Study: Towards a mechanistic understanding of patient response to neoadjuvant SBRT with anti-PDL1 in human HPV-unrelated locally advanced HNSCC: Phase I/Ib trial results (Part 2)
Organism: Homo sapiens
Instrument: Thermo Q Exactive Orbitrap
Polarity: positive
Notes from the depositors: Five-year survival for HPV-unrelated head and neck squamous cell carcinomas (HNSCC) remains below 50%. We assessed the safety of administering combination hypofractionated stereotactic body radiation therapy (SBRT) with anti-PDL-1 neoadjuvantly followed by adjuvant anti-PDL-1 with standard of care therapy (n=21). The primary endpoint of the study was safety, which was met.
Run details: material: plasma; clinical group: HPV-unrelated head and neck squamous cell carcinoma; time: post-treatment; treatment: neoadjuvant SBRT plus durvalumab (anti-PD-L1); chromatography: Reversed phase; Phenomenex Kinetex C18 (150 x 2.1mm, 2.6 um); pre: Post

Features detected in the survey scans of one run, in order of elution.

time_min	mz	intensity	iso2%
3.37	93.045	2.3e3	-
3.37	174.077	2.3e3	-
3.37	165.090	1.9e3	-
3.37	156.077	1.9e3	-
3.37	114.066	1.8e3	-
3.38	81.045	2.6e5	-
3.38	113.071	1.8e5	-
3.38	140.082	1.4e5	-
3.38	99.055	1.0e5	-
3.38	179.093	4.3e4	-
3.38	98.071	3.5e4	-
3.38	71.060	3.3e4	-
3.38	122.071	2.9e4	-
3.38	152.082	1.3e4	-
3.38	68.050	1.3e4	-
3.38	72.044	1.2e4	-
3.38	100.039	1.0e4	-
3.38	76.039	7.3e3	-
3.38	154.990	5.9e3	-
3.38	131.082	5.4e3	-
3.38	284.294	5.1e3	-
3.38	139.074	4.6e3	-
3.38	82.052	4.3e3	-
3.38	132.055	3.2e3	-
3.38	91.504	2.8e3	-
3.38	107.070	2.5e3	-
3.38	79.042	2.4e3	-
3.38	208.891	2.2e3	-
3.38	79.029	2.0e3	-
3.38	125.084	2.0e3	-
3.38	127.050	1.7e3	-
3.39	110.071	1.2e4	-
3.39	205.017	3.2e3	-
3.39	173.941	2.6e3	-
3.39	144.113	2.3e3	-
3.39	135.003	2.1e3	-
3.39	189.113	2.0e3	-
3.40	103.955	3.4e5	-
3.40	125.071	1.4e4	-
3.40	160.996	7.7e3	-
3.40	123.941	6.2e3	-
3.40	144.838	3.6e3	-
3.40	890.539	3.3e3	-
3.40	129.066	3.3e3	-
3.40	558.295	3.2e3	-
3.40	106.950	3.1e3	-
3.40	145.127	2.8e3	-
3.40	104.952	2.8e3	-
3.40	139.050	2.4e3	-
3.40	798.541	2.4e3	-
3.40	218.919	2.1e3	-
3.40	168.077	1.9e3	-
3.41	310.310	2.9e4	-
3.41	139.915	1.2e4	-
3.41	98.919	3.5e3	-
3.41	112.021	3.2e3	-
3.41	91.006	2.6e3	-
3.41	86.060	2.2e3	-
3.41	213.142	1.8e3	-
3.41	207.124	1.6e3	-
3.42	122.924	6.9e3	-
3.42	171.943	4.8e3	-
3.42	290.074	1.8e3	-
3.43	104.107	1.6e4	-
3.43	129.958	4.1e3	-
3.43	132.032	2.5e3	-
3.44	104.959	8.3e3	-
3.45	185.988	1.7e3	-
3.46	225.138	2.7e3	-
3.48	638.336	6.1e4	6
3.48	724.258	3.9e4	45
3.48	621.310	3.0e4	-
3.48	643.292	2.6e4	-
3.48	666.368	2.4e4	-
3.48	240.232	2.6e3	-
3.48	110.522	2.5e3	-
3.48	144.941	2.4e3	-
3.48	145.022	2.2e3	-
3.48	105.953	1.4e5	-
3.48	136.022	2.1e4	-
3.48	114.091	1.3e4	-
3.48	226.180	6.1e3	-
3.48	79.990	5.7e3	-
3.48	360.362	5.1e3	-
3.48	550.628	4.0e3	-
3.48	431.352	3.5e3	-
3.48	125.084	3.3e3	-
3.48	268.263	2.9e3	-
3.48	252.174	2.6e3	-
3.48	131.956	2.2e3	-
3.48	130.533	1.9e3	-
3.49	103.955	3.1e5	-
3.49	336.326	2.5e4	-
3.49	84.057	9.0e3	-
3.49	601.485	3.1e3	-
3.49	102.068	3.0e3	-
3.49	299.110	2.9e3	-
3.49	453.333	2.6e3	-
3.50	81.045	1.6e5	-
3.50	140.082	8.2e4	-
3.50	99.055	5.3e4	-
3.50	100.063	4.7e4	-
3.50	163.098	3.7e4	-
3.50	85.040	3.4e4	-
3.50	95.060	3.0e4	-
3.50	72.068	1.6e4	-
3.50	71.060	1.6e4	-
3.50	120.055	1.1e4	-
3.50	96.055	9.4e3	-
3.50	72.044	6.8e3	-
3.50	107.060	5.2e3	-
3.50	96.068	4.5e3	-
3.50	153.089	4.2e3	-
3.50	494.324	2.0e3	-
3.50	145.029	1.8e3	-
3.51	215.125	1.6e3	-
3.52	122.071	2.3e4	-
3.52	75.055	3.9e3	-
3.52	180.096	3.5e3	-
3.52	97.063	2.5e3	-
3.52	82.053	2.5e3	-
3.52	188.093	2.4e3	-
3.53	369.351	3.1e4	-
3.53	158.154	5.7e3	-
3.53	200.070	4.5e3	-
3.53	214.180	3.1e3	-
3.53	112.519	2.5e3	-
3.53	179.064	2.5e3	-
3.53	814.623	2.1e3	-
3.53	104.107	1.4e4	-
3.53	114.091	1.1e4	-
3.53	368.425	7.6e3	-
3.53	617.475	4.3e3	-
3.53	144.934	2.7e3	-
3.53	144.838	2.7e3	-
3.53	227.154	2.6e3	-
3.53	796.619	2.4e3	-
3.53	812.671	2.4e3	-
3.53	144.941	1.8e3	-
3.54	81.045	1.8e5	-
3.54	99.055	6.7e4	-
3.54	85.040	3.3e4	-
3.54	98.071	2.5e4	-
3.54	138.066	1.8e4	-
3.54	124.050	1.6e4	-
3.54	148.087	9.3e3	-
3.54	98.047	6.5e3	-
3.54	159.077	4.0e3	-
3.54	155.118	3.7e3	-
3.54	130.086	2.4e3	-
3.54	184.112	1.8e3	-
3.54	145.023	1.7e3	-
3.55	158.986	1.7e3	-
3.56	254.190	2.1e3	-
3.56	394.352	2.0e3	-
3.56	272.258	1.9e3	-
3.56	177.045	1.6e3	-
3.57	195.123	2.3e3	-
3.57	91.006	2.0e3	-
3.58	240.232	2.8e3	-
3.58	91.505	2.0e3	-
3.58	145.033	1.9e3	-
3.58	224.011	1.9e3	-
3.59	239.118	3.8e4	-
3.59	171.100	3.1e4	-
3.59	354.285	6.7e3	-
3.59	173.078	6.0e3	-
3.59	863.627	3.6e3	-
3.59	769.557	2.9e3	-
3.59	187.126	2.3e3	-
3.59	93.057	2.0e3	-
3.59	80.948	1.4e5	-
3.59	610.184	1.9e4	-
3.59	100.076	1.7e4	-
3.59	612.181	7.7e3	-
3.59	174.957	7.4e3	-
3.59	152.047	5.4e3	-
3.59	233.110	4.9e3	-
3.59	244.191	4.9e3	-
3.59	176.953	4.2e3	-
3.59	135.084	4.1e3	-
3.59	130.533	4.0e3	-
3.59	155.154	3.7e3	-
3.59	133.033	2.9e3	-
3.59	224.988	2.7e3	-
3.59	119.089	2.7e3	-
3.59	226.035	2.2e3	-
3.59	120.102	2.2e3	-
3.59	753.588	2.1e3	-
3.59	522.346	2.1e3	-
3.59	123.100	2.0e3	-
3.59	103.095	2.0e3	-
3.59	562.326	1.9e3	-
3.59	237.020	1.5e3	-
3.59	116.071	1.4e3	-
3.60	81.045	1.5e5	-
3.60	140.082	1.1e5	-
3.60	113.071	9.7e4	-
3.60	99.055	5.6e4	-
3.60	100.063	5.2e4	-
